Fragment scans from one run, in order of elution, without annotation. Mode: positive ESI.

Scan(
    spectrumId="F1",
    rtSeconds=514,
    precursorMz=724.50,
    productMz=[706.3865, 710.4433, 710.7833, 713.3353, 714.3430, 715.3405, 716.3388, 719.4084, 720.4278, 721.4109],
    h=[2, 2, 2, 100, 36, 19, 6, 2, 3, 2]
)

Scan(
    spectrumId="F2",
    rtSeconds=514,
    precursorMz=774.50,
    productMz=[751.4498, 752.4495, 752.9587, 753.4525, 757.3588, 758.3652, 760.4685, 761.4730, 761.8041, 762.1381, 762.4637, 763.4372, 766.4728, 766.8017, 767.1366, 767.4716, 767.8089, 771.8022],
    h=[34, 40, 29, 30, 100, 50, 35, 65, 76, 45, 41, 28, 41, 61, 88, 55, 45, 31]
)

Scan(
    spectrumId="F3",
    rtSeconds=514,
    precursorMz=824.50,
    productMz=[798.4833, 799.4911, 801.3901, 802.3897, 803.8299, 804.1641, 804.4935, 804.8343, 805.4824, 806.4868, 807.4965, 808.5014, 808.8303, 809.4897, 810.5037, 811.4775, 816.4884, 817.4783],
    h=[38, 25, 100, 34, 70, 80, 83, 33, 24, 31, 31, 57, 28, 30, 27, 47, 45, 27]
)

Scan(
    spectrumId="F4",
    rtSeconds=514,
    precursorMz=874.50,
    productMz=[841.1826, 841.5242, 850.0266, 850.5223, 851.5146, 853.4991, 860.4910, 863.4764, 864.0296, 864.4135, 864.5223, 865.4219, 868.4937, 869.5029, 870.5229, 872.5337, 872.8802, 874.5026],
    h=[23, 19, 19, 26, 18, 19, 20, 45, 29, 100, 31, 64, 22, 28, 18, 49, 18, 18]
)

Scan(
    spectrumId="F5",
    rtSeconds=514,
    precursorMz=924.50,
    productMz=[902.3708, 904.5588, 905.5430, 906.5490, 907.4575, 908.4595, 910.5298, 911.5325, 914.5465, 914.8927, 915.2317, 915.5585, 918.5493, 919.5607, 920.0637, 920.4725, 921.4483, 922.4647],
    h=[49, 31, 41, 37, 96, 50, 43, 37, 37, 39, 32, 38, 38, 53, 38, 100, 76, 26]
)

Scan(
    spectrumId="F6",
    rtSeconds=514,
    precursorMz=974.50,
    productMz=[950.5421, 951.4812, 951.9158, 952.4913, 953.4978, 956.5690, 957.5433, 958.0439, 958.5371, 959.5526, 960.5688, 961.1042, 963.5596, 965.5519, 966.3445, 966.5698, 971.5690, 972.5672],
    h=[22, 100, 19, 61, 42, 16, 44, 17, 23, 45, 29, 20, 16, 23, 24, 24, 16, 31]
)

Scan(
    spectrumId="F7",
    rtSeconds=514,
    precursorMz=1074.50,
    productMz=[1050.4835, 1051.4895, 1052.4907, 1052.6041, 1053.4734, 1054.6243, 1055.6398, 1058.4100, 1059.3923, 1060.4270, 1061.6179, 1062.6166, 1067.6029, 1068.6222, 1069.6145, 1070.6132, 1071.5969, 1072.4557],
    h=[55, 100, 28, 9, 8, 25, 23, 36, 27, 11, 11, 9, 9, 10, 10, 16, 12, 17]
)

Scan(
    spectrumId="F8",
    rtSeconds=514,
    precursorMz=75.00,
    productMz=[50.0195, 53.0034, 53.0405, 54.0099, 55.0555, 58.0641, 58.8776, 59.0507, 60.0535, 60.0836, 61.0378, 69.0447, 70.0648, 72.0837, 73.0005, 73.0642],
    h=[2, 11, 2, 6, 3, 8, 3, 100, 11, 3, 28, 18, 9, 3, 4, 7]
)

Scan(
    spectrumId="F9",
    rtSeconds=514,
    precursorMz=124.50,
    productMz=[55.0533, 58.0644, 59.0490, 59.0712, 65.0383, 70.0654, 72.0802, 73.0643, 77.0386, 91.0532, 103.0511, 114.0679, 118.0866, 119.0922, 120.0821, 121.0289, 121.0849, 122.0928],
    h=[12, 83, 26, 23, 15, 10, 10, 17, 11, 9, 8, 9, 100, 9, 8, 19, 8, 12]
)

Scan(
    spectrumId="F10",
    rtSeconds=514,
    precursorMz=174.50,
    productMz=[55.0533, 73.0656, 88.0202, 106.0647, 120.0777, 121.0269, 128.0574, 130.0312, 134.0605, 135.0439, 135.1045, 149.0206, 161.1002, 162.0555, 162.1128, 163.0400, 170.0946, 172.1095],
    h=[27, 32, 40, 30, 25, 26, 24, 34, 79, 83, 31, 100, 32, 52, 77, 41, 27, 30]
)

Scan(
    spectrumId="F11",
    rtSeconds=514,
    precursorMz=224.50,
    productMz=[55.0537, 77.0380, 91.0537, 93.0686, 104.9994, 120.0782, 121.0270, 121.0599, 129.0675, 149.0209, 159.0627, 161.0565, 165.0537, 195.1470, 205.1579, 217.1041, 219.1754, 220.1796],
    h=[19, 34, 35, 34, 33, 39, 24, 23, 31, 100, 25, 26, 64, 19, 89, 25, 18, 24]
)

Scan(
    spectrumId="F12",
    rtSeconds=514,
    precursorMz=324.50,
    productMz=[89.0596, 120.0811, 121.0840, 133.0862, 155.1010, 166.0861, 177.1119, 199.1257, 221.1399, 265.1685, 267.1573, 296.1859, 301.1411, 313.1573, 314.1594, 316.1815, 318.1996, 318.7003],
    h=[23, 100, 13, 36, 6, 12, 23, 6, 11, 4, 4, 6, 5, 32, 10, 4, 37, 15]
)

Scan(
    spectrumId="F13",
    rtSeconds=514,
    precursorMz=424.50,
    productMz=[89.0581, 133.0835, 177.1102, 207.0377, 221.0824, 248.9592, 279.1546, 287.1491, 295.1080, 341.0174, 373.0894, 407.1658, 409.1860, 410.1217, 413.2350, 415.2556, 416.2507, 419.2012],
    h=[40, 97, 49, 33, 32, 30, 39, 31, 45, 40, 30, 33, 70, 32, 70, 100, 45, 54]
)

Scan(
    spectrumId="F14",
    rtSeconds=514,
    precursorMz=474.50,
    productMz=[89.0585, 133.0857, 147.0654, 177.1126, 341.0157, 429.0893, 430.0900, 431.0833, 445.1205, 446.1238, 447.1222, 452.2911, 453.2049, 457.2651, 459.2785, 460.2871, 461.2974, 465.7791],
    h=[40, 72, 31, 34, 93, 45, 37, 29, 100, 38, 39, 29, 31, 83, 65, 34, 29, 34]
)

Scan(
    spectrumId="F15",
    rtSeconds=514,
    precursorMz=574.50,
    productMz=[133.0857, 177.1019, 543.3071, 547.3334, 548.3412, 550.3428, 560.3274, 562.3513, 563.3597, 564.3604, 565.2620, 565.3609, 566.3582, 567.0284, 569.3162, 570.3370, 572.3600, 572.8629],
    h=[18, 21, 13, 52, 20, 10, 25, 13, 9, 100, 15, 37, 13, 8, 30, 13, 30, 22]
)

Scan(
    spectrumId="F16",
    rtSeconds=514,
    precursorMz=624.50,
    productMz=[89.0585, 133.0853, 177.1115, 221.1368, 265.1630, 587.3262, 591.3588, 592.3627, 593.3608, 604.3557, 605.3599, 608.3847, 609.3899, 610.1847, 610.3923, 613.3395, 614.3434, 622.3691],
    h=[10, 27, 16, 6, 5, 11, 63, 27, 7, 13, 6, 100, 52, 6, 17, 36, 12, 4]
)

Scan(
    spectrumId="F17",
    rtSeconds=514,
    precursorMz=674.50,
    productMz=[89.0587, 133.0848, 177.1109, 221.1372, 635.3833, 636.3896, 637.3852, 652.4089, 653.4142, 654.4161, 655.2844, 655.4116, 655.7784, 657.3657, 658.3716, 669.3098, 670.3123, 671.3069],
    h=[9, 25, 17, 7, 66, 27, 8, 100, 66, 28, 9, 6, 8, 41, 15, 40, 15, 6]
)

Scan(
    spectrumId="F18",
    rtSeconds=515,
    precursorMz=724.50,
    productMz=[706.3950, 710.4305, 713.3370, 714.3420, 715.3349, 716.3392, 719.4163, 720.4180],
    h=[3, 3, 100, 33, 18, 6, 3, 3]
)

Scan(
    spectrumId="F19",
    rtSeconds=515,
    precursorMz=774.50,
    productMz=[751.4487, 752.4464, 753.4606, 757.3613, 758.3819, 759.4106, 760.4634, 761.4703, 761.8035, 762.1444, 762.4760, 763.4407, 766.4645, 766.8065, 767.1418, 767.4713, 767.8058, 772.4723],
    h=[36, 57, 51, 98, 36, 45, 40, 85, 90, 65, 39, 50, 50, 76, 100, 85, 46, 36]
)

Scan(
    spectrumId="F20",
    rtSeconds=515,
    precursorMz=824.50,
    productMz=[794.5002, 798.4894, 798.8298, 801.3931, 802.3936, 803.4990, 803.8300, 804.1643, 804.4943, 806.4860, 807.4939, 808.4897, 808.8320, 811.4880, 816.4894, 817.4854, 818.4767, 824.4893],
    h=[42, 47, 38, 100, 43, 55, 71, 80, 77, 32, 33, 58, 43, 35, 39, 35, 31, 43]
)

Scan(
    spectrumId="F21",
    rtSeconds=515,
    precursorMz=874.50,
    productMz=[840.8505, 841.1869, 841.5250, 850.5155, 855.5179, 860.5000, 863.5229, 864.0292, 864.4117, 864.5206, 865.0400, 865.4124, 868.4947, 869.5211, 872.0270, 872.5337, 872.8754, 874.4987],
    h=[23, 33, 28, 31, 20, 20, 30, 27, 100, 25, 24, 49, 22, 21, 22, 44, 26, 25]
)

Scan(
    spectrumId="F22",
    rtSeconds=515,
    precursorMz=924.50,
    productMz=[902.3683, 902.5095, 904.5439, 905.5476, 906.5466, 907.4562, 908.4742, 909.5428, 914.5544, 915.2311, 915.5570, 915.8985, 916.5405, 919.5598, 920.0711, 920.4659, 921.4496, 922.4538],
    h=[46, 27, 35, 40, 30, 100, 44, 35, 31, 36, 59, 28, 30, 39, 29, 73, 88, 56]
)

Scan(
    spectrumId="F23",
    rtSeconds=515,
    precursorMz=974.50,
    productMz=[951.2452, 951.4852, 951.9126, 952.2498, 952.4771, 953.4819, 953.5785, 954.0965, 956.5870, 957.5540, 958.0433, 958.5565, 959.5484, 960.6021, 961.5690, 962.5910, 965.5565, 966.5685],
    h=[17, 100, 16, 20, 39, 19, 15, 15, 17, 31, 17, 26, 35, 16, 25, 18, 18, 21]
)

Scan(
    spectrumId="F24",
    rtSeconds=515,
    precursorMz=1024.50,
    productMz=[1000.5779, 1001.5591, 1003.5025, 1005.0783, 1005.5786, 1006.5852, 1008.5775, 1009.6192, 1010.6148, 1012.5637, 1013.0821, 1013.5692, 1014.1821, 1014.5808, 1016.6172, 1018.6127, 1020.5427, 1021.9912],
    h=[55, 45, 48, 49, 100, 47, 49, 46, 46, 99, 77, 80, 43, 55, 50, 45, 69, 46]
)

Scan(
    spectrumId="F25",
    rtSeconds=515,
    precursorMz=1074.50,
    productMz=[1039.1379, 1050.4830, 1051.4797, 1052.4733, 1053.4919, 1054.6349, 1055.6342, 1056.6227, 1058.4288, 1059.3997, 1060.4073, 1061.1100, 1061.6071, 1062.6306, 1068.6233, 1070.1066, 1070.6042, 1072.4596],
    h=[8, 54, 100, 45, 11, 28, 21, 9, 26, 24, 11, 10, 9, 10, 12, 10, 16, 14]
)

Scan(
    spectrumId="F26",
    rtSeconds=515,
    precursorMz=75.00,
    productMz=[53.0027, 53.0404, 54.0430, 55.0547, 56.0515, 58.0662, 59.0493, 60.0506, 60.0799, 61.0385, 69.0461, 71.0704],
    h=[26, 7, 5, 5, 5, 7, 100, 18, 10, 17, 9, 6]
)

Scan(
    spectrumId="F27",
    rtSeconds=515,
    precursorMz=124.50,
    productMz=[55.0544, 58.0646, 59.0483, 59.0721, 60.9870, 65.0372, 70.0632, 73.0653, 77.0390, 79.0557, 91.0520, 93.0548, 100.0758, 114.0908, 118.0856, 119.0903, 121.0279, 122.0922],
    h=[8, 100, 18, 19, 8, 20, 6, 7, 8, 9, 11, 7, 6, 6, 85, 9, 19, 10]
)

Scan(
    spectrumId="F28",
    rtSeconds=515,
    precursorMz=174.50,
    productMz=[73.0624, 77.0378, 79.0526, 88.0213, 91.0537, 93.0591, 130.0306, 134.0591, 135.0421, 149.0221, 153.0588, 155.1022, 162.0542, 162.1116, 163.0381, 163.1148, 170.0966, 171.1099],
    h=[25, 29, 35, 39, 35, 24, 26, 57, 63, 69, 25, 30, 61, 100, 45, 25, 34, 32]
)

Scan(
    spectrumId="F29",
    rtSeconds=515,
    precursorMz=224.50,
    productMz=[120.0810, 121.0665, 129.0664, 140.9965, 149.0227, 159.0645, 161.0616, 165.0547, 166.0829, 167.1046, 188.0739, 205.1572, 206.1611, 209.1548, 217.1052, 219.1740, 220.1835, 221.1866],
    h=[32, 15, 20, 13, 65, 29, 13, 33, 17, 13, 17, 100, 13, 13, 14, 14, 25, 12]
)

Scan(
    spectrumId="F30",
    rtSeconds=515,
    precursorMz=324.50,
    productMz=[73.0292, 89.0604, 120.0811, 121.0847, 124.0816, 133.0867, 155.0984, 166.0880, 177.1130, 199.1272, 221.1404, 265.1694, 296.1848, 313.1565, 314.1618, 318.1997, 318.6991, 319.2040],
    h=[6, 42, 100, 12, 6, 46, 7, 10, 25, 7, 12, 5, 8, 34, 9, 47, 18, 6]
)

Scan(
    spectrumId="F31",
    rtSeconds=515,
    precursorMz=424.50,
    productMz=[89.0594, 133.0857, 149.0193, 207.0313, 239.1483, 273.1252, 371.2250, 385.1572, 401.2087, 405.1623, 407.1777, 410.2006, 413.2455, 413.7434, 414.2440, 415.2543, 417.2177, 421.2713],
    h=[67, 100, 36, 39, 36, 37, 44, 44, 43, 39, 39, 36, 92, 35, 82, 99, 43, 44]
)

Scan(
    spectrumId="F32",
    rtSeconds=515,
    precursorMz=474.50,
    productMz=[89.0592, 133.0856, 147.0670, 177.1123, 341.0183, 429.0930, 435.2513, 445.1255, 447.1254, 453.2097, 455.2469, 457.2616, 457.7737, 459.2827, 460.2864, 461.3006, 465.7829, 466.2797],
    h=[46, 68, 24, 32, 49, 40, 28, 54, 27, 25, 43, 100, 33, 38, 28, 41, 35, 25]
)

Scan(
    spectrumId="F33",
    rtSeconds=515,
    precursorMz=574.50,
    productMz=[89.0596, 133.0870, 177.1118, 543.3094, 547.3365, 548.3351, 560.3275, 562.3511, 563.3578, 564.3615, 565.2319, 565.3616, 565.7292, 566.3602, 567.3647, 569.3123, 572.3672, 572.8671],
    h=[8, 17, 8, 13, 45, 14, 13, 12, 12, 100, 9, 29, 8, 11, 9, 29, 31, 18]
)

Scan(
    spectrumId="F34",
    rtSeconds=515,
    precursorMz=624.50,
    productMz=[89.0603, 133.0867, 177.1124, 587.3333, 591.3609, 592.3641, 593.3630, 604.3557, 605.3606, 608.3854, 609.3880, 610.1858, 610.3937, 611.3899, 613.3463, 614.3506, 615.3530, 622.3657],
    h=[9, 24, 13, 10, 58, 20, 5, 15, 7, 100, 54, 8, 15, 6, 38, 12, 5, 5]
)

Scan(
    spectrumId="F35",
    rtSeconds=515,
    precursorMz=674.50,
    productMz=[89.0602, 133.0865, 177.1140, 221.1404, 635.3871, 636.3926, 637.3898, 652.4122, 653.4183, 654.4204, 655.2828, 655.7767, 657.3706, 658.3747, 659.3884, 669.3136, 670.3179, 671.3149],
    h=[10, 28, 21, 8, 78, 29, 8, 100, 66, 29, 9, 9, 62, 20, 7, 39, 11, 9]
)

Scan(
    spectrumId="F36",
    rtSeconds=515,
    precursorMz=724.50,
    productMz=[702.4160, 703.4112, 705.4250, 706.4081, 707.4082, 710.4395, 713.3414, 714.3447, 714.7804, 715.3422, 716.3449, 717.3516, 718.4384, 719.4205, 720.4271],
    h=[2, 2, 3, 4, 3, 3, 100, 37, 2, 19, 6, 2, 2, 4, 3]
)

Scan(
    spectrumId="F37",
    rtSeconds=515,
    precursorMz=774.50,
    productMz=[739.4683, 751.4576, 752.4599, 753.4632, 757.3637, 758.3737, 760.8044, 761.4709, 761.8097, 762.1438, 762.4667, 763.4423, 766.4750, 766.8066, 767.1411, 767.4758, 767.8119, 771.4701],
    h=[40, 44, 59, 38, 100, 50, 33, 67, 82, 65, 52, 41, 56, 71, 78, 86, 40, 47]
)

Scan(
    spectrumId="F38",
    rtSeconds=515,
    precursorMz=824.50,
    productMz=[794.4948, 798.4935, 798.8390, 799.4921, 801.3907, 802.3922, 803.8264, 804.1637, 804.4963, 804.8275, 806.4816, 808.4990, 808.8344, 809.4876, 811.4893, 816.4908, 821.4909, 822.4960],
    h=[32, 36, 27, 28, 100, 47, 68, 89, 79, 36, 30, 53, 30, 31, 34, 34, 30, 27]
)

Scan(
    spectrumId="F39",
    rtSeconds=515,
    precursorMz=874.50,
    productMz=[840.8437, 841.1824, 841.5149, 850.5264, 853.5056, 854.4783, 855.5008, 857.5115, 862.0009, 862.4992, 863.4866, 864.0252, 864.4122, 864.5270, 865.4067, 872.5311, 872.8760, 874.4920],
    h=[31, 31, 27, 20, 21, 19, 27, 17, 18, 21, 43, 21, 100, 22, 56, 44, 26, 22]
)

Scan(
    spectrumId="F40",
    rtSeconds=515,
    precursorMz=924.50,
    productMz=[902.3711, 902.5129, 905.5544, 906.5566, 907.4645, 908.4996, 909.5555, 910.2408, 910.5179, 913.5367, 914.5602, 914.9028, 915.2312, 915.5677, 919.5618, 920.4733, 921.4510, 922.4442],
    h=[54, 40, 36, 35, 97, 39, 36, 37, 48, 51, 57, 62, 56, 70, 55, 100, 87, 49]
)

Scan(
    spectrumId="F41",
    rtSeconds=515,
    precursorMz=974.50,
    productMz=[951.2476, 951.4839, 951.9105, 952.5075, 953.4821, 953.5528, 956.5606, 957.5566, 958.5547, 959.0688, 959.5525, 960.5772, 961.0945, 961.5934, 962.5771, 964.5707, 965.5635, 966.5679],
    h=[19, 100, 15, 49, 26, 18, 19, 34, 23, 19, 36, 28, 19, 23, 16, 15, 20, 23]
)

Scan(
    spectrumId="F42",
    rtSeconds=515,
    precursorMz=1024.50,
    productMz=[983.6241, 988.9446, 995.5950, 1000.5949, 1002.5867, 1003.2635, 1004.5923, 1005.5957, 1006.0758, 1009.6307, 1013.5840, 1014.5903, 1015.5646, 1016.1091, 1016.6044, 1018.5985, 1020.6169, 1022.6008],
    h=[60, 48, 59, 52, 52, 66, 56, 62, 70, 52, 87, 100, 66, 52, 59, 49, 71, 62]
)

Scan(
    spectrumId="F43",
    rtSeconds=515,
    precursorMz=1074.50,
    productMz=[1050.4861, 1051.4850, 1052.4851, 1053.4797, 1054.6285, 1055.6296, 1056.6335, 1058.4010, 1059.4004, 1060.4089, 1060.6150, 1061.6097, 1062.1287, 1068.6250, 1069.6121, 1070.6071, 1071.5851, 1072.4636],
    h=[44, 100, 42, 12, 39, 15, 11, 30, 21, 8, 10, 11, 10, 13, 11, 24, 13, 12]
)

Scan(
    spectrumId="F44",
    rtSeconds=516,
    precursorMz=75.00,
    productMz=[53.0014, 53.0372, 55.0526, 56.0489, 57.0334, 58.0641, 59.0490, 60.0474, 60.0811, 60.9819, 61.0295, 64.9598, 66.0413, 67.0520, 68.0469, 69.0430, 72.0806, 73.0617],
    h=[16, 8, 7, 5, 5, 4, 100, 12, 3, 3, 15, 3, 5, 3, 4, 31, 9, 9]
)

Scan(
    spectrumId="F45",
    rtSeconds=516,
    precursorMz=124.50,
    productMz=[55.0537, 58.0639, 59.0484, 59.0718, 61.0296, 65.0378, 71.0602, 72.0796, 73.0637, 83.0600, 108.0803, 117.0631, 118.0855, 119.0904, 120.0844, 121.0275, 122.0677, 122.0974],
    h=[7, 46, 17, 13, 6, 11, 6, 8, 11, 5, 6, 6, 100, 8, 6, 13, 9, 6]
)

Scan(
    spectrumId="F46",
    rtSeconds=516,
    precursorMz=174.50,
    productMz=[73.0644, 77.0400, 79.0537, 81.0689, 88.0208, 95.0836, 105.0697, 130.0323, 134.0616, 135.0445, 149.0237, 155.1048, 156.0808, 162.0539, 162.1124, 163.0397, 171.0999, 172.1174],
    h=[31, 23, 21, 20, 29, 21, 20, 37, 69, 100, 67, 24, 20, 76, 86, 37, 20, 26]
)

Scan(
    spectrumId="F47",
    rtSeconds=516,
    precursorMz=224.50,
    productMz=[77.0395, 79.0551, 91.0546, 93.0696, 95.0842, 111.1153, 120.0810, 121.0640, 149.0242, 159.0630, 165.0563, 167.0762, 177.1271, 205.1577, 206.1650, 207.1677, 220.1793, 221.1893],
    h=[19, 17, 19, 44, 14, 14, 88, 16, 100, 24, 23, 16, 21, 95, 20, 15, 25, 22]
)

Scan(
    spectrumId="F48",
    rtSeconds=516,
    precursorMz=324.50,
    productMz=[73.0276, 89.0596, 120.0800, 121.0831, 133.0860, 155.0995, 166.0869, 177.1124, 199.1259, 221.1393, 265.1642, 296.1833, 313.1550, 314.1597, 316.1807, 318.1966, 318.6992, 319.2005],
    h=[6, 50, 100, 10, 56, 9, 9, 31, 7, 13, 6, 7, 33, 8, 6, 50, 18, 7]
)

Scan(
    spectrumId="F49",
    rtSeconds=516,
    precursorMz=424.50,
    productMz=[89.0601, 133.0882, 177.1111, 207.0313, 295.1029, 341.0212, 395.2291, 397.2364, 399.2597, 405.1747, 407.1750, 409.1794, 411.1738, 413.2343, 414.2415, 415.2565, 419.1805, 421.2508],
    h=[58, 100, 48, 54, 50, 68, 56, 58, 47, 51, 42, 71, 43, 41, 53, 88, 56, 46]
)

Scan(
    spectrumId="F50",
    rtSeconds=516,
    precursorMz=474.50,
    productMz=[89.0605, 133.0863, 177.1129, 341.0208, 429.0923, 435.2566, 443.7671, 445.1213, 446.1225, 453.2156, 457.2692, 457.7676, 459.2869, 460.2920, 461.2951, 462.1507, 465.7817, 466.2814],
    h=[60, 85, 48, 95, 69, 34, 36, 92, 41, 55, 100, 56, 60, 33, 42, 35, 61, 43]
)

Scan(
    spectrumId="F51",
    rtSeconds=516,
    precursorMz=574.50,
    productMz=[133.0865, 177.1027, 543.2967, 547.3341, 548.3392, 554.3034, 560.3318, 561.3386, 563.3544, 564.3641, 565.3627, 566.3660, 567.3550, 569.3220, 570.3369, 571.3571, 572.3651, 572.8665],
    h=[22, 19, 14, 40, 14, 11, 22, 9, 10, 100, 33, 10, 13, 26, 11, 10, 43, 22]
)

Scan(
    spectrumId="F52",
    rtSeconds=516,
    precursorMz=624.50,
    productMz=[89.0598, 133.0865, 177.1133, 221.1393, 587.3278, 591.3632, 592.3674, 593.3716, 604.3599, 605.3488, 608.3873, 609.3945, 610.1907, 610.3943, 611.3911, 613.3440, 614.3500, 622.3685],
    h=[10, 26, 16, 5, 10, 64, 25, 6, 15, 8, 100, 49, 7, 17, 5, 36, 11, 5]
)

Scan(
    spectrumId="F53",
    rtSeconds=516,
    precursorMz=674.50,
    productMz=[89.0604, 133.0861, 177.1126, 221.1395, 635.3845, 636.3893, 637.3885, 652.4105, 653.4144, 654.4176, 655.2782, 655.4153, 655.7796, 657.3665, 658.3729, 659.3740, 669.3112, 670.3172],
    h=[9, 26, 17, 6, 73, 26, 8, 100, 64, 25, 8, 7, 7, 59, 21, 8, 32, 10]
)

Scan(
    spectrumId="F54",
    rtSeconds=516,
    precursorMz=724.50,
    productMz=[703.4135, 705.4218, 706.3987, 707.4151, 710.4379, 713.3388, 714.3433, 714.4391, 715.3397, 716.3397, 717.3577, 719.4146, 720.4309, 721.4286, 722.4301],
    h=[3, 3, 3, 3, 3, 100, 38, 2, 19, 7, 3, 4, 3, 3, 2]
)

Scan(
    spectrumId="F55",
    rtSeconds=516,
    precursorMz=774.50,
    productMz=[751.4530, 752.4605, 757.3613, 758.3596, 761.4682, 761.8069, 762.1418, 762.4691, 763.4376, 765.4612, 766.4695, 766.8015, 767.1415, 767.4731, 767.8069, 769.4515, 771.4761, 771.8007],
    h=[28, 37, 100, 40, 62, 50, 43, 40, 33, 26, 32, 52, 61, 58, 27, 28, 33, 29]
)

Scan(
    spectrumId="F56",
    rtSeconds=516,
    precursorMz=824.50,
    productMz=[794.4952, 798.8277, 799.1628, 801.3878, 802.3918, 803.8210, 804.1593, 804.4893, 804.8312, 806.4761, 807.4865, 808.4865, 808.8230, 809.0017, 809.4918, 811.4817, 812.4839, 816.4882],
    h=[28, 35, 34, 100, 43, 65, 85, 64, 32, 35, 31, 59, 36, 27, 30, 39, 27, 27]
)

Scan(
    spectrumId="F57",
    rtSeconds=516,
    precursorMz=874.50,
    productMz=[841.5114, 850.5165, 853.5093, 853.8359, 854.5040, 855.5142, 856.5084, 857.5117, 862.4943, 863.5286, 864.4078, 864.5161, 865.4127, 869.4885, 872.0318, 872.5290, 872.8672, 874.4998],
    h=[23, 38, 21, 24, 25, 22, 27, 21, 27, 23, 100, 27, 54, 27, 22, 48, 28, 23]
)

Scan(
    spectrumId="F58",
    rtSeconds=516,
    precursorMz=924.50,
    productMz=[904.5290, 905.5500, 906.5406, 907.4526, 908.4658, 909.5523, 910.2375, 913.5349, 914.8976, 915.2341, 915.5599, 918.5469, 919.5648, 920.4742, 920.5703, 921.4453, 922.4441, 922.5508],
    h=[48, 51, 48, 61, 60, 37, 41, 41, 45, 80, 63, 36, 60, 64, 52, 100, 45, 38]
)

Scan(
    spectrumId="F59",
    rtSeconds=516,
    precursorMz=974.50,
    productMz=[951.4803, 951.9070, 952.2565, 952.4777, 952.5832, 953.4658, 953.5962, 954.0980, 957.5499, 958.5547, 959.5570, 960.0787, 960.5934, 961.0992, 961.5786, 962.5982, 965.5452, 966.5717],
    h=[100, 15, 16, 39, 15, 24, 18, 16, 25, 21, 25, 17, 19, 16, 15, 17, 14, 22]
)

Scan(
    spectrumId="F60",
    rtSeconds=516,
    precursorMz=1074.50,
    productMz=[1050.4697, 1051.4733, 1052.4744, 1052.6230, 1053.4812, 1054.6172, 1055.6207, 1058.4077, 1059.4009, 1060.4105, 1060.6211, 1061.6182, 1068.6093, 1069.6227, 1070.1019, 1070.6102, 1071.6089, 1072.4570],
    h=[65, 100, 46, 9, 9, 31, 14, 35, 23, 10, 9, 9, 15, 12, 11, 17, 16, 14]
)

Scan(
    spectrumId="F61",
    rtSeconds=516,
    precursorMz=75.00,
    productMz=[53.0020, 55.0518, 56.0480, 57.0327, 58.8850, 59.0494, 60.0428, 60.0792, 61.0284, 68.0414, 69.0438, 72.0437],
    h=[10, 3, 7, 6, 5, 100, 7, 4, 13, 8, 23, 3]
)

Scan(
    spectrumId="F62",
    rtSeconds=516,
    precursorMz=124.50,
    productMz=[58.0637, 59.0478, 59.0708, 65.0362, 70.0644, 72.0794, 73.0647, 77.0373, 79.0544, 81.0671, 84.0830, 91.0516, 93.0535, 104.0604, 109.0108, 114.0897, 118.0846, 120.0820],
    h=[100, 21, 23, 19, 8, 12, 12, 10, 8, 15, 7, 12, 11, 8, 8, 10, 86, 12]
)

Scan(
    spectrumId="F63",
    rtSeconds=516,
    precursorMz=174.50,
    productMz=[77.0390, 79.0558, 91.0565, 105.0698, 107.0506, 130.0331, 130.0851, 133.0645, 134.0618, 135.0462, 149.0248, 155.1071, 157.0936, 159.0789, 160.0873, 162.0570, 162.1129, 163.0393],
    h=[22, 25, 26, 33, 28, 36, 22, 39, 67, 88, 49, 29, 42, 24, 24, 49, 100, 24]
)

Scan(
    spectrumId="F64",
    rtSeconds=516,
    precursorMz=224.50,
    productMz=[77.0386, 91.0538, 93.0699, 120.0800, 129.0686, 131.0453, 145.0983, 149.0231, 159.0623, 165.0535, 166.0849, 177.0516, 205.0701, 205.1596, 207.0333, 207.1669, 219.1728, 220.1821],
    h=[23, 22, 23, 70, 20, 18, 18, 90, 35, 27, 19, 22, 18, 100, 20, 23, 28, 30]
)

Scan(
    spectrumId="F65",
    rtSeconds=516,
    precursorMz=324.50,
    productMz=[73.0276, 89.0589, 120.0798, 121.0826, 124.0804, 133.0853, 155.0993, 166.0864, 177.1120, 199.1236, 221.1372, 265.1642, 296.1824, 313.1543, 314.1579, 318.1959, 318.6974, 319.1984],
    h=[5, 44, 100, 9, 5, 42, 8, 12, 27, 6, 13, 5, 6, 29, 11, 51, 19, 6]
)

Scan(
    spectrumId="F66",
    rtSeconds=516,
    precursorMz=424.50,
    productMz=[89.0582, 133.0861, 175.1091, 207.0329, 221.0812, 241.1114, 341.0227, 373.0981, 395.2272, 399.2576, 400.2810, 407.1905, 409.1818, 413.2663, 415.2596, 416.2575, 417.1477, 418.1873],
    h=[100, 96, 46, 76, 63, 39, 67, 51, 47, 74, 50, 42, 47, 39, 76, 41, 43, 39]
)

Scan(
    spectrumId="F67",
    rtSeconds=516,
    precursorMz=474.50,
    productMz=[89.0601, 133.0875, 177.1133, 341.0205, 429.0916, 433.2241, 435.2533, 445.1234, 446.1236, 451.2031, 453.2169, 457.2666, 457.7703, 459.2847, 461.3002, 462.1516, 465.7798, 466.2818],
    h=[63, 91, 55, 78, 45, 29, 32, 85, 34, 29, 35, 100, 52, 40, 34, 33, 56, 38]
)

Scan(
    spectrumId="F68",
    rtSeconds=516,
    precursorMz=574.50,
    productMz=[133.0849, 177.0989, 543.3004, 547.3304, 548.3362, 560.3232, 561.3256, 562.3416, 563.3555, 564.3543, 565.2287, 565.3553, 566.3588, 569.3146, 570.3574, 571.2520, 572.3636, 572.8651],
    h=[16, 20, 17, 46, 15, 15, 10, 10, 12, 100, 9, 32, 12, 26, 12, 10, 30, 26]
)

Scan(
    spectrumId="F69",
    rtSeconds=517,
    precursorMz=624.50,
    productMz=[89.0606, 133.0869, 177.1145, 221.1396, 355.0743, 587.3303, 591.3635, 592.3677, 593.3694, 604.3586, 605.3555, 608.3882, 609.3929, 610.1865, 610.3945, 613.3477, 614.3474, 622.3649],
    h=[10, 24, 14, 5, 5, 12, 56, 20, 5, 13, 7, 100, 49, 6, 16, 31, 13, 5]
)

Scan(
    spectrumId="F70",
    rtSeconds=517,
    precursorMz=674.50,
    productMz=[89.0605, 133.0870, 177.1136, 221.1408, 635.3887, 636.3927, 637.3904, 652.4125, 653.4180, 654.4211, 655.2853, 655.4180, 655.7805, 657.3705, 658.3760, 659.3807, 669.3135, 670.3157],
    h=[10, 25, 18, 6, 71, 28, 7, 100, 65, 26, 10, 7, 7, 62, 19, 8, 32, 11]
)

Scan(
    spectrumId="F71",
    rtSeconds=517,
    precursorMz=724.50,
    productMz=[706.3972, 710.4402, 713.3401, 714.3437, 715.3438, 716.3409, 717.3391, 719.4169, 720.4332, 721.4244],
    h=[3, 4, 100, 33, 17, 6, 2, 6, 4, 3]
)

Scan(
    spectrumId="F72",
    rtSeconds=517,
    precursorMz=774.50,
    productMz=[751.4517, 752.4585, 753.4559, 757.3615, 758.3642, 759.3627, 760.8026, 761.1369, 761.4651, 761.8032, 762.1347, 762.4526, 763.4379, 766.4590, 766.7997, 767.1326, 767.4689, 769.4534],
    h=[18, 26, 16, 100, 36, 20, 18, 17, 37, 32, 33, 26, 22, 26, 36, 36, 36, 20]
)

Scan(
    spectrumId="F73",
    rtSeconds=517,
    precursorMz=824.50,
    productMz=[794.4918, 798.4955, 798.8347, 799.1578, 801.3853, 802.3867, 803.8234, 804.1625, 804.4914, 805.4844, 807.4802, 808.4929, 809.4785, 811.4834, 812.4839, 814.4729, 816.4863, 824.4901],
    h=[41, 40, 48, 37, 100, 56, 67, 100, 92, 43, 49, 62, 40, 37, 35, 34, 37, 45]
)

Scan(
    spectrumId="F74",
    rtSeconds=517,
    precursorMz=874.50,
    productMz=[841.1888, 841.5229, 849.5300, 850.0250, 853.5043, 854.5131, 858.5038, 861.5136, 862.5037, 863.5217, 864.0352, 864.4166, 864.5422, 865.4169, 868.5054, 869.5139, 870.5153, 872.5410],
    h=[33, 40, 22, 23, 25, 24, 23, 24, 26, 33, 27, 100, 26, 54, 23, 26, 24, 50]
)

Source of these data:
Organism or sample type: Homo sapiens
Mass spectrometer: TripleTOF 5600+
Clinical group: NASH with hepatocellular carcinoma
Method: SWATH positive mode
Material: serum
Study: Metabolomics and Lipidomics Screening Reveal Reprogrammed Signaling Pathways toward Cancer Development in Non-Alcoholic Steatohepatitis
